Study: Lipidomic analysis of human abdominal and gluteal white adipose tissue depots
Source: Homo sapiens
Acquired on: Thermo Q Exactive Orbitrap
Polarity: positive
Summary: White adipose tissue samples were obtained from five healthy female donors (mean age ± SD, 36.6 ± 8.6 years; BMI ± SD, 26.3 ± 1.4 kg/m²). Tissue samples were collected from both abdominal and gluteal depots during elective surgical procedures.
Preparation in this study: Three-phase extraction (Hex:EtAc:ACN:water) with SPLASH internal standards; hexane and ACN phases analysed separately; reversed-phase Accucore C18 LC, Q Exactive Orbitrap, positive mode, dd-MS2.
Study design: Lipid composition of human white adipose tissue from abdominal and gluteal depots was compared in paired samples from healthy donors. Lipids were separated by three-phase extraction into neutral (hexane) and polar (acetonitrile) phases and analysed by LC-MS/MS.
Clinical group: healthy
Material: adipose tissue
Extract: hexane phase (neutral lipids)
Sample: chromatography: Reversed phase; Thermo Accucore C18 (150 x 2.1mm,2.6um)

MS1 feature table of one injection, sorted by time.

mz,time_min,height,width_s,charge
684.7533,33.50,3.3e4,65,-
594.8322,33.50,2.7e4,22,-
735.0625,33.55,4.2e4,19,-
546.8656,33.55,4.0e4,76,-
325.9173,33.55,3.1e4,33,-
752.6749,33.59,5.3e4,63,-
426.9299,33.59,2.9e4,30,-
768.6345,33.59,2.9e4,54,-
274.2020,33.59,2.6e4,16,-
436.9293,33.64,3.5e4,38,-
599.3816,33.64,3.3e4,30,-
335.0332,33.64,3.3e4,38,-
920.8260,33.64,2.9e4,25,-
727.6284,33.64,2.8e4,65,-
628.4803,33.64,2.8e4,35,-
445.9606,33.68,4.9e4,84,-
752.8734,33.68,3.6e4,35,-
496.8238,33.68,3.0e4,49,-
863.7547,33.68,2.8e4,35,-
818.5764,33.68,2.8e4,30,-
363.8310,33.68,2.5e4,27,-
600.7156,33.73,3.6e4,35,-
351.2535,33.73,2.6e4,57,-
288.1812,33.73,2.5e4,24,-
542.8231,33.77,4.8e4,70,-
279.1962,33.77,3.3e4,68,-
316.1549,33.82,4.3e4,111,-
519.9044,33.82,3.2e4,49,-
696.4401,33.91,4.2e4,65,-
678.7974,33.91,3.9e4,83,-
863.7899,33.91,3.0e4,46,-
351.8963,33.91,2.7e4,19,-
462.3305,33.95,3.6e4,43,-
540.9091,33.95,3.0e4,43,-
782.6505,33.95,2.7e4,24,-
586.2072,34.00,2.9e4,13,-
726.4578,34.00,2.9e4,29,-
343.2484,34.00,2.7e4,27,-
667.2567,34.04,3.1e4,19,-
552.3948,34.04,3.0e4,48,-
452.2347,34.04,2.9e4,49,-
653.5566,34.09,3.0e4,68,-
295.1909,34.09,2.9e4,57,-
741.6441,34.13,3.3e4,24,-
790.6580,34.13,2.9e4,43,-
894.8077,34.17,3.2e4,40,-
287.1490,34.17,2.8e4,35,-
752.6738,34.22,3.6e4,24,-
332.9923,34.22,3.1e4,51,-
299.1857,34.22,3.0e4,21,-
288.2901,34.22,2.6e4,24,-
593.3785,34.26,5.1e4,111,-
424.2036,34.26,2.7e4,16,-
354.8856,34.31,2.4e4,21,-
863.7537,34.35,3.0e4,27,-
279.1961,34.35,2.6e4,35,-
548.3479,34.40,3.2e4,24,-
696.4392,34.40,3.1e4,19,-
252.1169,34.40,2.5e4,27,-
577.8037,34.48,3.0e4,13,-
418.3049,34.48,2.7e4,19,-
606.7990,34.53,3.3e4,35,-
414.8076,34.53,2.7e4,21,-
346.2592,34.57,2.9e4,81,-
782.6508,34.57,2.5e4,21,-
652.5812,34.67,2.7e4,29,-
905.7666,34.71,3.0e4,22,-
844.7408,34.80,3.0e4,38,-
